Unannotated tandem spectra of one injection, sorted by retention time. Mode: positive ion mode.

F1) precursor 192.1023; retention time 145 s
85.965 (36%)  115.076 (31%)  115.129 (8%)  117.089 (28%)  126.961 (32%)  131.930 (26%)  149.964 (27%)  154.967 (44%)
160.988 (28%)  161.879 (29%)  167.953 (12%)  167.976 (37%)  168.980 (22%)  170.085 (45%)  174.997 (45%)  181.080 (34%)
181.984 (35%)  192.102 (100%)

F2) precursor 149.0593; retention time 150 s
80.951 (58%)  116.003 (34%)  118.007 (66%)  130.005 (36%)  149.060 (100%)

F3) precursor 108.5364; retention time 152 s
87.004 (10%)  97.013 (15%)  97.515 (16%)  97.529 (16%)  98.511 (100%)  98.829 (4%)  98.942 (3%)  99.177 (11%)
106.519 (11%)

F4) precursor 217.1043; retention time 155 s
109.101 (16%)  127.109 (54%)  157.092 (46%)  173.077 (50%)  174.934 (45%)  176.972 (36%)  194.942 (100%)  217.104 (87%)

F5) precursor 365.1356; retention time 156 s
192.801 (4%)  196.102 (19%)  231.034 (26%)  233.070 (27%)  244.932 (36%)  261.950 (43%)  262.916 (31%)  299.129 (34%)
300.213 (44%)  301.002 (10%)  321.058 (38%)  326.933 (11%)  336.959 (17%)  341.174 (21%)  347.072 (35%)  363.116 (25%)
365.133 (100%)

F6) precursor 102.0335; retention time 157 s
79.017 (75%)  88.023 (100%)  97.013 (25%)  97.029 (34%)

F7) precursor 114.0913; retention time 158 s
113.069 (35%)  113.967 (43%)  114.025 (44%)  114.052 (11%)  114.091 (100%)

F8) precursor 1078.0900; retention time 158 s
157.085 (100%)  157.117 (22%)  158.086 (29%)  158.924 (14%)  159.062 (20%)  160.068 (12%)  305.131 (25%)  442.824 (15%)
454.907 (13%)  523.002 (14%)  540.939 (16%)  574.884 (10%)  583.707 (16%)  616.908 (18%)  621.013 (8%)  646.612 (18%)
665.072 (9%)  699.681 (10%)  724.983 (13%)  734.963 (12%)  779.976 (12%)  805.048 (6%)  843.012 (10%)  921.986 (16%)
943.979 (13%)  945.012 (10%)  981.113 (11%)

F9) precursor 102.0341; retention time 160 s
79.016 (100%)  84.962 (20%)  88.022 (59%)  89.024 (35%)  95.873 (7%)  97.029 (67%)  100.034 (11%)

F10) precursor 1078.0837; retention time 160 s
154.101 (17%)  157.083 (100%)  158.083 (18%)  159.064 (23%)  159.144 (25%)  206.081 (36%)  212.132 (30%)  214.836 (22%)
413.260 (16%)  432.820 (21%)  503.216 (22%)  509.941 (40%)  528.431 (30%)  596.029 (14%)  616.193 (12%)  616.977 (12%)
635.704 (17%)  650.840 (15%)  669.015 (26%)  681.890 (17%)  690.044 (15%)  711.403 (17%)  771.505 (18%)  790.824 (26%)
794.708 (26%)  821.414 (24%)  825.156 (20%)  866.855 (15%)  869.907 (21%)  876.233 (25%)  923.574 (8%)  943.973 (23%)
962.417 (12%)  1012.963 (18%)  1016.718 (9%)  1064.971 (8%)

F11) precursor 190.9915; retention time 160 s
128.953 (50%)  146.029 (44%)  147.076 (51%)  159.064 (6%)  167.982 (100%)  168.061 (44%)  190.994 (55%)

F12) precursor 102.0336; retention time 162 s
76.947 (12%)  79.015 (48%)  84.958 (33%)  88.023 (43%)  97.031 (100%)

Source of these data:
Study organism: Homo sapiens
MS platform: maXis
Study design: Personal beauty products brought in by volunteers were analysed by LC-MS/MS to catalogue ingredients that later appear on skin. The products were sampled before the study (T0) and when volunteers returned to their normal routine (weeks 7-9). Each run is one product from one volunteer.
Run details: material: personal beauty product; method: UPLC-Q-TOF maXis positive mode
Project: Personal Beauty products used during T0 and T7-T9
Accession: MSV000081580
